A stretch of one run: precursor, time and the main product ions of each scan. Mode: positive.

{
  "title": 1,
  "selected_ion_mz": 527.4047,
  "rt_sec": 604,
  "mz_values": [101.0696,118.9576,123.0424,177.1089,179.0596,190.8945,198.0805,203.1043,221.1157,222.1653,235.9586,273.1800,274.1784,280.2828,287.1862,293.1457,294.9323,305.1348,353.2214,391.0233,417.8442,436.9337,437.2094,510.4244,525.2915,525.3415,525.5346,527.4067],
  "intensity_values": [0.09,0.06,0.08,0.07,0.08,0.06,0.11,0.07,0.09,0.06,0.06,0.32,0.13,0.08,0.07,0.10,0.06,0.07,0.10,0.06,0.09,0.12,0.08,0.06,0.22,0.08,0.06,1.00]
}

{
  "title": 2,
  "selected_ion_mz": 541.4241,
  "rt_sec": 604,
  "mz_values": [83.0515,86.1064,87.9771,123.0642,152.9251,195.9733,233.0258,243.0614,254.0535,266.2729,273.1779,283.2870,285.0023,287.1959,288.1992,302.3005,328.2346,348.1453,353.1822,448.0201,498.9896,500.9925,538.5170,538.7929,539.1922,539.2732,539.3624,541.4205],
  "intensity_values": [0.08,0.06,0.07,0.06,0.08,0.14,0.07,0.08,0.08,0.06,0.18,0.09,0.08,0.55,0.08,0.06,0.09,0.10,0.07,0.07,0.07,0.07,0.11,0.08,0.09,0.10,0.08,1.00]
}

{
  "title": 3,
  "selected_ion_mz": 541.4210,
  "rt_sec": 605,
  "mz_values": [112.0848,152.1157,165.0485,171.0149,175.0324,181.0797,190.0243,266.3001,270.8923,273.1729,274.1821,285.3084,287.1190,287.1969,288.2025,299.2036,328.9426,341.0087,429.9696,500.0890,523.5233,538.2711,538.3422,539.2044,539.2614,539.3976,539.4492,541.4209],
  "intensity_values": [0.03,0.03,0.03,0.03,0.04,0.04,0.03,0.03,0.03,0.06,0.06,0.03,0.05,0.51,0.06,0.09,0.04,0.03,0.03,0.04,0.03,0.07,0.05,0.04,0.05,0.04,0.06,1.00]
}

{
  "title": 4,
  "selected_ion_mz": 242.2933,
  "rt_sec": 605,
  "mz_values": [79.0519,85.1005,86.1061,87.9762,120.0852,130.9613,133.9795,139.1111,145.0869,147.0789,172.1100,173.0550,174.0999,186.0673,201.1415,213.1190,213.9821],
  "intensity_values": [0.57,1.00,0.48,0.50,0.57,0.38,0.79,0.69,0.69,0.67,0.62,0.50,0.38,1.00,0.69,0.48,0.52]
}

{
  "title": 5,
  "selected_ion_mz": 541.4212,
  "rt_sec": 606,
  "mz_values": [123.0478,147.0032,147.0694,149.1558,158.9703,249.2002,267.1526,273.1801,282.2744,283.2791,287.1974,288.1192,288.1956,299.1915,305.1689,313.2112,349.1670,381.1350,421.1883,441.2732,472.1563,520.0130,538.3438,538.3884,538.4376,538.8359,539.2892,541.4195],
  "intensity_values": [0.04,0.04,0.04,0.06,0.10,0.04,0.04,0.21,0.04,0.04,0.38,0.04,0.20,0.07,0.04,0.04,0.04,0.04,0.04,0.04,0.06,0.04,0.05,0.05,0.05,0.08,0.13,1.00]
}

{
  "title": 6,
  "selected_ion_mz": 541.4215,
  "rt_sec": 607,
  "mz_values": [101.0606,126.0941,170.0215,185.1157,186.1826,211.0445,226.9519,249.1654,259.0194,273.1794,278.0072,283.9919,287.1902,300.2842,304.9707,305.1683,326.9858,336.9197,337.1576,366.1989,427.2520,511.2942,522.5319,528.3812,534.4825,539.3481,539.3969,541.4149],
  "intensity_values": [0.12,0.09,0.10,0.10,0.07,0.07,0.13,0.09,0.08,0.13,0.09,0.09,0.26,0.08,0.07,0.08,0.08,0.11,0.07,0.07,0.07,0.08,0.13,0.09,0.09,0.29,0.13,1.00]
}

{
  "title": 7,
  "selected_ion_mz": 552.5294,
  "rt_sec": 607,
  "mz_values": [85.0947,101.0673,130.0982,144.1415,179.1027,200.1077,216.9265,254.2838,264.2688,268.2335,284.2957,298.3482,321.3326,335.3110,341.0185,363.1746,385.7687,432.3011,449.2939,534.5220,535.5333,536.5339,537.5397,550.3055,550.4893,550.5420,550.6277,552.5349],
  "intensity_values": [0.06,0.08,0.05,0.06,0.09,0.05,0.05,0.08,0.19,0.07,0.11,0.14,0.08,0.05,0.06,0.06,0.06,0.06,0.06,0.24,0.11,0.11,0.06,0.07,0.07,0.13,1.00,0.11]
}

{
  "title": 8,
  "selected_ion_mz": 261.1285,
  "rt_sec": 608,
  "mz_values": [90.9738,111.0757,126.0279,148.0854,152.0711,158.9375,176.0871,189.0971,197.1565,202.0998,204.1770,220.1671,261.1303],
  "intensity_values": [0.14,0.05,0.14,0.05,0.07,0.05,0.04,0.05,0.07,0.05,0.05,0.07,1.00]
}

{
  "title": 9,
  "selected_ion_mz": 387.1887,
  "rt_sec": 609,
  "mz_values": [148.0044,149.0073,151.0373,152.0147,169.0276,175.0696,181.0855,183.0992,197.0831,223.0906,252.8415,253.0927,253.1544,254.1362,283.1555,298.0181,298.1399,298.9987,310.1747,332.8008,341.1893,385.0685,385.0933,385.1242,385.1592,385.2221,385.2533,385.2852],
  "intensity_values": [0.18,0.17,0.26,0.29,0.30,0.18,0.39,0.20,0.36,0.17,0.17,0.17,0.19,0.18,0.19,0.16,0.16,0.18,0.22,0.24,0.68,0.26,0.20,0.19,0.35,0.31,1.00,0.75]
}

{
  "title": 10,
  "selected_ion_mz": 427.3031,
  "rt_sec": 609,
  "mz_values": [90.9782,111.0676,123.0428,124.0472,158.9636,163.1252,177.0884,217.1041,226.9382,252.0945,252.8741,253.1390,261.1452,270.0220,283.1180,293.1346,295.1042,304.2910,351.1722,354.1060,362.9292,385.3705,420.3682,425.0050,425.1733,425.2132,425.2621,427.3044],
  "intensity_values": [0.23,0.08,0.06,0.08,0.06,0.06,0.07,0.06,0.09,0.06,0.06,0.06,0.08,0.06,0.09,0.06,0.06,0.07,0.08,0.07,0.11,0.07,0.08,0.10,0.07,0.15,0.08,1.00]
}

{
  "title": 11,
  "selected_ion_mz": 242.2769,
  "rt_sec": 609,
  "mz_values": [85.1027,90.9759,148.0814,152.9548,162.0645,162.1359,173.9877,174.9910,176.0294,201.1006,226.0784,226.1192],
  "intensity_values": [0.67,1.00,0.67,0.43,0.45,0.66,0.52,0.34,0.31,0.34,0.36,0.40]
}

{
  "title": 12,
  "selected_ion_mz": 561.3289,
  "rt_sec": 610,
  "mz_values": [90.9726,132.9859,158.9617,191.0771,196.0710,220.9669,223.0865,226.9459,229.0105,231.0716,237.0974,277.1825,280.2270,293.1929,329.1971,371.2398,457.2743,502.4656,515.2943,515.3238,516.2892,516.3212,559.1199,559.2801,559.3198,559.3845,559.5149,561.3267],
  "intensity_values": [0.11,0.06,0.12,0.09,0.08,0.10,0.09,0.12,0.07,0.07,0.08,0.07,0.07,0.09,0.11,0.06,0.16,0.07,0.06,0.13,0.07,0.14,0.07,0.09,0.17,1.00,0.79,0.94]
}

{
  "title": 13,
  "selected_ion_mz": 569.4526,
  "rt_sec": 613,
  "mz_values": [90.9767,99.0833,109.0629,148.1208,158.9568,179.1290,179.1825,195.1165,226.9508,282.2798,283.1092,287.2006,288.2010,297.0993,305.9966,327.2230,327.3474,328.2333,345.1759,436.9835,441.3698,468.2478,470.9472,528.9932,567.3277,567.3539,567.8508,569.4494],
  "intensity_values": [0.03,0.04,0.03,0.03,0.04,0.03,0.03,0.03,0.05,0.03,0.03,0.16,0.05,0.03,0.03,0.05,0.03,0.06,0.04,0.03,0.05,0.03,0.03,0.03,0.05,0.05,0.04,1.00]
}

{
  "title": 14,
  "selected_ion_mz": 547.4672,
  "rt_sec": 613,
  "mz_values": [149.1042,151.1115,168.0331,170.0933,176.0683,182.0830,187.0938,191.0235,196.1071,226.9575,263.9596,278.2947,280.2552,295.8866,298.3442,304.2553,328.2474,338.0186,341.2009,411.0047,453.8853,493.2740,502.1356,544.4981,545.3610,545.4053,545.4659,547.4700],
  "intensity_values": [0.14,0.08,0.08,0.07,0.09,0.07,0.07,0.07,0.09,0.07,0.11,0.07,0.13,0.08,0.09,0.08,0.09,0.11,0.07,0.07,0.08,0.10,0.08,0.07,0.34,0.11,0.08,1.00]
}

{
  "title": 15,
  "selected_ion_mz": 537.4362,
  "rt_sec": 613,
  "mz_values": [87.9780,90.9794,115.0893,123.0413,123.1164,181.0525,183.1049,209.0791,216.9237,230.9941,265.2511,281.2227,281.2937,282.2736,287.1921,294.1977,303.1953,318.3371,321.3779,325.9939,345.0294,367.1819,375.8673,393.2182,471.9380,534.4841,535.3284,537.4305],
  "intensity_values": [0.07,0.07,0.06,0.09,0.09,0.08,0.10,0.06,0.11,0.06,0.07,0.09,0.08,0.07,0.07,0.06,0.07,0.11,0.06,0.09,0.06,0.07,0.07,0.06,0.08,0.14,0.16,1.00]
}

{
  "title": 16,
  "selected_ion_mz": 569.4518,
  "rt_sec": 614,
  "mz_values": [81.0683,100.0923,123.0491,135.1015,186.1033,226.9443,263.9618,287.1966,288.1990,294.9366,303.1623,305.2048,327.2247,328.2311,362.9226,376.9271,430.9117,464.2076,476.8361,495.2643,527.9155,552.8967,555.6693,566.6721,567.4135,567.5004,567.8726,569.4526],
  "intensity_values": [0.02,0.03,0.03,0.02,0.02,0.03,0.03,0.13,0.03,0.03,0.02,0.03,0.21,0.05,0.03,0.02,0.04,0.02,0.02,0.02,0.02,0.02,0.04,0.02,0.02,0.04,0.02,1.00]
}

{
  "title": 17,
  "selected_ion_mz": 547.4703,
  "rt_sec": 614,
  "mz_values": [80.9449,97.1002,101.0725,158.9719,168.0279,190.0231,221.1407,251.1201,257.0715,275.2973,298.3398,313.1575,325.1731,337.0957,343.1965,368.9535,409.0103,409.0468,409.1342,410.9998,432.9803,538.6788,545.1702,545.2703,545.3555,545.4149,545.5122,547.4761],
  "intensity_values": [0.11,0.08,0.08,0.14,0.11,0.11,0.10,0.08,0.15,0.10,0.23,0.08,0.14,0.08,0.08,0.11,0.11,0.08,0.12,0.10,0.08,0.10,0.12,0.12,0.15,0.31,0.16,1.00]
}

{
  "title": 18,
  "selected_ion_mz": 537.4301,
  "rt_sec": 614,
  "mz_values": [96.0227,106.0721,145.1017,147.0147,190.0256,226.9493,233.0286,253.1636,254.1107,267.0974,277.1843,280.9955,282.2802,300.3016,318.3268,319.1850,325.9898,383.9031,389.2967,413.1875,422.2601,433.0880,449.2119,488.3170,496.3436,535.0010,535.2977,537.4338],
  "intensity_values": [0.07,0.05,0.07,0.10,0.07,0.08,0.07,0.05,0.07,0.05,0.05,0.05,0.09,0.06,0.05,0.06,0.05,0.05,0.05,0.05,0.05,0.05,0.08,0.05,0.05,0.06,0.07,1.00]
}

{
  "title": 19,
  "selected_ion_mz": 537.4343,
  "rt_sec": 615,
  "mz_values": [121.0938,132.9811,137.1332,141.0360,153.0569,159.1197,180.0889,183.0058,218.1347,221.1467,281.1850,282.2769,309.1319,311.2878,325.1120,331.9274,359.2687,361.0889,471.2201,477.2219,489.2990,496.0042,534.3409,534.5347,534.8443,535.2994,535.3917,537.4277],
  "intensity_values": [0.07,0.06,0.05,0.08,0.07,0.05,0.05,0.05,0.05,0.06,0.06,0.07,0.06,0.08,0.06,0.05,0.06,0.08,0.06,0.06,0.08,0.05,0.06,0.06,0.06,0.09,0.06,1.00]
}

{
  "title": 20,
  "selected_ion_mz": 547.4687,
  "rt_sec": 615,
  "mz_values": [100.1154,137.0447,153.1050,161.0188,162.0619,174.9527,180.0740,197.1280,226.9032,226.9459,237.1101,242.2782,257.0465,263.9526,279.9443,282.0827,296.3215,333.1714,360.2655,403.2668,413.0781,453.6745,485.4058,489.2852,490.5709,543.3170,545.3689,547.4717],
  "intensity_values": [0.12,0.17,0.11,0.20,0.18,0.11,0.13,0.16,0.16,0.24,0.13,0.18,0.13,0.12,0.11,0.12,0.15,0.14,0.14,0.14,0.16,0.16,0.17,0.13,0.16,0.17,0.47,1.00]
}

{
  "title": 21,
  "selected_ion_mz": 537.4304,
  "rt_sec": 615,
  "mz_values": [101.0750,123.0425,142.1266,157.0939,160.1319,175.1470,211.1774,214.1327,226.9557,228.0411,282.2775,296.2958,299.3095,331.9808,347.1873,364.0042,367.0273,436.8632,453.0494,469.1062,473.4327,479.2908,518.4991,534.4633,534.8461,535.2419,535.3065,537.4334],
  "intensity_values": [0.05,0.06,0.05,0.05,0.07,0.07,0.07,0.07,0.12,0.05,0.11,0.05,0.09,0.08,0.07,0.09,0.06,0.07,0.06,0.06,0.05,0.05,0.06,0.07,0.07,0.06,0.08,1.00]
}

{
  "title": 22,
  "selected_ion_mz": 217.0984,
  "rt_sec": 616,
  "mz_values": [80.9469,90.9752,96.0788,111.0453,121.9489,134.0683,148.0079,171.0387,173.9891,174.1014],
  "intensity_values": [0.98,1.00,0.61,0.61,0.56,0.39,0.61,0.44,0.44,0.51]
}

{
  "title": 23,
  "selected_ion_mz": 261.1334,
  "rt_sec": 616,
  "mz_values": [87.9752,90.9797,126.0259,133.1024,158.9631,165.0475,166.9632,174.0899,200.0930,202.1045,203.1199,232.1761,259.1813,261.1313],
  "intensity_values": [0.05,0.09,0.15,0.04,0.04,0.03,0.08,0.04,0.05,0.03,0.04,0.03,0.03,1.00]
}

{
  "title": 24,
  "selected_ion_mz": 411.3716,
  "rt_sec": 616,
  "mz_values": [88.0799,121.0603,130.0766,163.0735,179.0691,184.0977,186.1203,187.1263,187.9990,188.0990,189.0158,189.0502,200.1285,201.1356,212.9899,215.1394,223.0916,249.1734,259.0736,319.8799,339.1046,345.2324,351.1448,356.0129,409.1740,409.2029,409.2709,411.3713],
  "intensity_values": [0.07,0.05,0.07,0.07,0.06,0.07,0.10,0.10,0.05,0.06,0.05,0.07,0.11,0.21,0.07,0.06,0.05,0.08,0.08,0.07,0.06,0.06,0.06,0.07,0.13,0.12,0.13,1.00]
}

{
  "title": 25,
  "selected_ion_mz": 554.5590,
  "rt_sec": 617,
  "mz_values": [87.0422,101.0719,132.9633,162.0660,206.1412,251.0974,256.2633,257.2602,280.2976,287.1965,288.1744,288.2083,298.2687,302.2949,313.2080,316.3111,318.9846,478.5376,481.2422,490.0269,536.5438,537.5440,551.5410,551.6269,551.6754,552.2720,552.5567,554.5578],
  "intensity_values": [0.14,0.08,0.08,0.13,0.09,0.09,0.23,0.08,0.18,0.77,0.09,0.20,0.10,0.09,0.11,0.14,0.08,0.08,0.10,0.08,1.00,0.28,0.09,0.51,0.08,0.08,0.08,0.70]
}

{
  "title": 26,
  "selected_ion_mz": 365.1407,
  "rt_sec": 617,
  "mz_values": [90.9766,121.0601,157.0595,158.9647,170.0291,177.0875,197.7855,215.1067,223.0937,226.9509,230.9831,265.1360,274.9179,303.1591,305.1441,307.1063,309.1646,317.1934,321.1652,347.2151,362.9830,363.1861,363.2687,365.1380],
  "intensity_values": [0.32,0.04,0.06,0.18,0.07,0.07,0.04,0.05,0.09,0.30,0.04,0.06,0.04,0.07,0.04,0.04,0.07,0.05,0.06,0.05,0.04,0.17,0.06,1.00]
}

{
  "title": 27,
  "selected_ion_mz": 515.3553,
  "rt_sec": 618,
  "mz_values": [113.0515,123.0810,181.0819,198.0812,205.1396,211.0912,217.1401,223.0883,235.1319,253.0908,256.2659,272.2215,285.8995,319.3077,339.1370,345.2339,347.1415,387.1449,451.4943,469.2490,475.0066,512.2214,512.3851,512.4484,512.4822,513.2335,513.4965,515.3578],
  "intensity_values": [0.09,0.10,0.06,0.05,0.08,0.05,0.06,0.05,0.07,0.07,0.05,0.06,0.06,0.07,0.05,0.07,0.07,0.06,0.06,0.05,0.08,0.08,0.06,0.12,0.07,0.13,0.09,1.00]
}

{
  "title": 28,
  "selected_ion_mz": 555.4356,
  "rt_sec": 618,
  "mz_values": [87.0429,96.8888,145.0841,219.1837,252.2697,253.1020,256.2643,257.2666,266.2860,268.2931,270.2767,280.3044,281.2996,287.1960,288.1968,298.3062,299.3180,316.3168,518.5287,522.5483,530.3583,536.5382,537.5497,538.5479,552.6191,553.3019,553.8580,555.4338],
  "intensity_values": [0.10,0.05,0.05,0.05,0.16,0.06,0.20,0.09,0.09,0.05,0.24,0.12,0.07,0.81,0.11,0.17,0.09,0.09,0.13,0.05,0.06,1.00,0.48,0.11,0.05,0.12,0.13,0.86]
}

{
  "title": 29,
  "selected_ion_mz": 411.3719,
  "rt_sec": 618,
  "mz_values": [90.9770,121.0650,174.1165,175.9444,185.1031,186.1147,187.1228,193.0846,195.9634,199.1223,200.1332,201.1399,205.0867,212.1297,223.0981,235.1325,258.0040,277.1604,298.2317,325.2496,353.1954,387.8111,390.1964,397.3533,409.1487,409.2270,409.8144,411.3733],
  "intensity_values": [0.02,0.02,0.03,0.02,0.03,0.14,0.23,0.02,0.02,0.04,0.12,0.10,0.02,0.02,0.02,0.02,0.02,0.02,0.02,0.02,0.02,0.02,0.03,0.02,0.02,0.05,0.03,1.00]
}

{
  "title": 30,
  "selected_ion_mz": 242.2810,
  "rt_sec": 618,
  "mz_values": [85.1000,86.0989,87.9627,107.9665,142.1557,144.0662,173.9933,174.9876,195.9683,197.0676],
  "intensity_values": [0.61,0.43,0.85,1.00,0.48,0.67,0.76,0.37,0.50,0.43]
}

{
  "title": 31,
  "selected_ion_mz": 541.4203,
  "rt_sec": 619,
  "mz_values": [183.0641,193.9597,197.0845,205.1189,226.9552,259.0020,266.2870,273.1809,283.2906,287.1526,287.1965,288.2008,289.1756,296.2818,299.1981,305.2101,320.8488,351.1323,418.1379,466.2972,538.3385,538.5209,538.5743,539.1851,539.2449,539.3342,539.4577,541.4214],
  "intensity_values": [0.01,0.01,0.01,0.01,0.02,0.01,0.01,0.02,0.02,0.03,0.32,0.07,0.01,0.01,0.04,0.01,0.01,0.01,0.01,0.01,0.01,0.02,0.01,0.03,0.02,0.01,0.02,1.00]
}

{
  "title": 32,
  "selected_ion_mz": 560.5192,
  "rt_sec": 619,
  "mz_values": [100.1113,107.9671,123.0350,183.0598,190.0166,233.0216,259.1743,282.2792,287.2000,323.0867,326.9918,353.1832,384.3381,399.3952,495.9223,503.3294,504.2962,505.3890,513.7134,515.3115,557.2366,557.2807,557.3660,557.4396,558.2437,558.3631,558.5023,560.5192],
  "intensity_values": [0.10,0.07,0.09,0.07,0.10,0.09,0.10,0.08,0.08,0.07,0.09,0.07,0.08,0.07,0.09,0.07,0.08,0.10,0.09,0.13,0.09,0.08,0.15,0.16,0.09,0.10,0.08,1.00]
}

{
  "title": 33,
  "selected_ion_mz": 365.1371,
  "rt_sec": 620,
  "mz_values": [83.0216,90.9750,111.0072,138.0656,158.9650,162.9987,191.0645,194.0872,219.0576,221.0419,226.9508,228.1421,230.9831,235.1458,237.1141,249.1528,252.8673,266.1466,270.2112,277.0922,295.1165,297.0924,297.1395,308.1821,316.1776,339.9634,363.1791,365.1337],
  "intensity_values": [0.05,0.14,0.03,0.04,0.14,0.07,0.03,0.04,0.04,0.03,0.12,0.05,0.03,0.05,0.04,0.04,0.03,0.03,0.04,0.03,0.03,0.07,0.04,0.03,0.03,0.04,0.07,1.00]
}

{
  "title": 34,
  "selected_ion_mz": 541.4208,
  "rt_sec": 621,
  "mz_values": [283.2803,287.1953,288.1500,288.2007,289.1972,299.1924,299.3050,300.1999,305.2091,328.2207,538.3475,538.4499,538.5396,539.2161,539.2736,539.3489,539.5525,541.4209],
  "intensity_values": [0.01,0.32,0.01,0.06,0.02,0.02,0.01,0.01,0.01,0.02,0.01,0.01,0.01,0.01,0.01,0.01,0.01,1.00]
}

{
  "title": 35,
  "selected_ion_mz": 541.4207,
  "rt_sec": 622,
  "mz_values": [89.0601,209.0785,209.1419,257.1072,281.2954,282.2775,282.3163,283.2833,284.2895,287.1944,288.2053,295.1212,299.1881,299.3022,300.3076,300.3324,305.2034,326.9096,328.2270,409.2116,474.9387,538.3292,538.3848,538.5382,538.8359,539.2441,539.5444,541.4218],
  "intensity_values": [0.02,0.02,0.02,0.02,0.04,0.15,0.02,0.06,0.03,0.34,0.06,0.02,0.05,0.02,0.02,0.02,0.02,0.02,0.02,0.02,0.02,0.02,0.02,0.07,0.03,0.02,0.02,1.00]
}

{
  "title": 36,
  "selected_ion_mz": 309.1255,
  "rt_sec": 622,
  "mz_values": [90.9720,106.9456,123.0817,137.0573,157.1136,160.1166,162.9994,170.0287,172.9830,250.1209,264.1281,307.1593,309.1291],
  "intensity_values": [0.07,0.05,0.09,0.08,0.05,0.06,0.06,0.09,0.07,0.06,0.06,0.12,1.00]
}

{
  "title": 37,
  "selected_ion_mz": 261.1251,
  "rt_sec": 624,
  "mz_values": [90.9752,126.0275,131.0859,135.0851,141.0969,215.9919,221.1126,234.1605,240.0033,244.1206],
  "intensity_values": [1.00,0.61,0.33,0.20,0.22,0.23,0.25,0.22,0.22,0.35]
}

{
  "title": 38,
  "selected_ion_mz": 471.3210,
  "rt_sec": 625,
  "mz_values": [101.0708,105.0014,123.0443,147.0139,148.0076,165.1111,170.0324,181.0805,191.9016,192.1364,218.9202,255.1147,255.9333,269.0851,305.0500,313.1559,314.0166,337.1073,346.2034,368.2423,376.2496,401.2747,417.3654,468.4432,469.2228,469.3219,469.3695,469.4418],
  "intensity_values": [0.30,0.54,0.24,0.28,0.33,0.33,0.58,0.25,0.34,0.27,0.27,0.24,0.35,0.23,0.27,0.28,0.35,0.90,0.27,0.28,0.34,0.37,0.39,1.00,0.72,0.77,0.53,0.60]
}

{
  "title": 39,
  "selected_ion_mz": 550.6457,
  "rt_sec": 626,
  "mz_values": [90.9755,165.0518,169.1049,189.9862,190.0126,212.0921,218.9271,231.1658,235.1363,287.1687,287.1961,298.3481,309.1259,331.9521,333.1696,345.2506,413.3251,457.2639,483.1881,501.5190,504.8768,505.0258,536.5362,537.5331,547.3136,548.0390,548.3210,548.5356],
  "intensity_values": [0.42,0.51,0.53,0.49,0.44,0.45,0.51,0.45,0.87,0.49,0.65,1.00,0.44,0.47,0.44,0.60,0.49,0.56,0.58,0.47,0.45,0.53,0.82,0.58,0.55,0.62,0.60,0.78]
}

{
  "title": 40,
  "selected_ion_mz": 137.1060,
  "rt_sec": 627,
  "mz_values": [97.0745,108.0803,109.0734,110.0703,137.1070],
  "intensity_values": [0.05,0.05,0.05,0.05,1.00]
}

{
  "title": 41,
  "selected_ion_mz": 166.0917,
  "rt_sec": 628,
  "mz_values": [83.0618,84.0253,84.0421,102.8870,124.0546,124.0874,125.0781,126.1041,137.1077,148.0853,151.0113],
  "intensity_values": [0.03,0.02,0.02,0.02,0.02,1.00,0.12,0.02,0.02,0.07,0.03]
}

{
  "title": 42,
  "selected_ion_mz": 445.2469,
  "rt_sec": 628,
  "mz_values": [148.0922,152.9649,158.9985,166.0628,177.0711,179.0978,183.0555,194.0254,237.0476,239.0830,331.8924,331.9393,335.1292,341.1872,343.1553,373.1971,377.2093,389.1481,389.1764,395.0525,399.2390,402.1595,412.2338,442.2235,442.3371,442.3887,443.2131,443.3368],
  "intensity_values": [0.11,0.12,0.12,0.10,0.13,0.12,0.13,0.12,0.14,0.12,0.16,0.13,0.16,0.27,0.11,0.13,0.16,0.11,0.13,0.11,0.26,0.11,0.13,0.11,0.12,0.10,0.17,1.00]
}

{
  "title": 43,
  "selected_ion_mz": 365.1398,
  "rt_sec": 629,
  "mz_values": [90.9759,97.0700,101.0560,123.0400,158.9662,159.9633,173.9899,197.9749,219.0481,226.9225,226.9500,226.9860,233.9398,240.0973,251.1622,251.9727,253.0992,266.1498,275.1653,296.1528,301.1360,305.1824,305.2183,326.1790,351.4234,363.1301,363.1838,365.1382],
  "intensity_values": [0.21,0.04,0.03,0.03,0.16,0.03,0.03,0.04,0.03,0.03,0.29,0.03,0.03,0.03,0.03,0.05,0.04,0.03,0.03,0.03,0.04,0.03,0.03,0.03,0.03,0.04,0.07,1.00]
}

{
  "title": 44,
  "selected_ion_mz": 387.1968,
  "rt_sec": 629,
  "mz_values": [121.0515,138.0654,147.0137,148.0079,181.9466,183.0637,183.9668,188.0117,197.0759,221.1099,225.1094,239.0867,242.2632,254.9710,255.1257,270.9957,274.9707,292.1677,311.1936,319.0062,330.9908,341.1948,385.0173,385.1801,385.2334,385.2680,385.2857,387.1988],
  "intensity_values": [0.04,0.04,0.03,0.03,0.04,0.05,0.04,0.03,0.07,0.04,0.04,0.03,0.04,0.04,0.06,0.03,0.05,0.04,0.05,0.04,0.03,0.06,0.06,0.13,0.07,0.10,0.11,1.00]
}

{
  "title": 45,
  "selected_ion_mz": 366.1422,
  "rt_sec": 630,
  "mz_values": [107.0441,112.0949,124.0496,147.0110,157.0194,181.0841,188.0191,197.0826,207.1076,213.9793,228.9789,233.0202,249.0744,249.1417,252.8730,253.0968,276.1589,277.1803,289.0681,295.1523,295.9713,297.1371,305.1632,307.1853,323.0742,364.1822,364.2230,366.1377],
  "intensity_values": [0.15,0.12,0.11,0.09,0.13,0.12,0.10,0.33,0.09,0.10,0.09,0.17,0.09,0.17,0.10,0.16,0.12,0.10,0.12,0.09,0.10,0.22,0.20,0.15,0.10,0.22,0.17,1.00]
}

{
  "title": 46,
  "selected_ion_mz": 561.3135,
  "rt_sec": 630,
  "mz_values": [294.2801,515.3159,559.2704,559.3783,559.4384,559.5186,561.3208],
  "intensity_values": [0.02,0.04,0.04,0.21,0.07,1.00,0.25]
}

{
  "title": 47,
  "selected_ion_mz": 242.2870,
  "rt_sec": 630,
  "mz_values": [85.0990,87.9757,90.9740,125.9752,140.0815,173.9918,175.9545,183.9840,195.9775,202.1273,203.1208,212.1289,213.9850,216.1181,223.0762,226.1755],
  "intensity_values": [0.45,0.47,0.79,0.38,0.43,0.91,0.57,0.53,0.53,1.00,0.34,0.53,0.40,0.62,0.62,0.38]
}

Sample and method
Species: Homo sapiens
Instrument: impact
Time: day 24
Method: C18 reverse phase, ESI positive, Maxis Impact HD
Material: feces
Extract: ethanol-water (9:1)
Clinical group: healthy
Dataset: Malawi Legume Study
Tags: Stool, metabolomics
MassIVE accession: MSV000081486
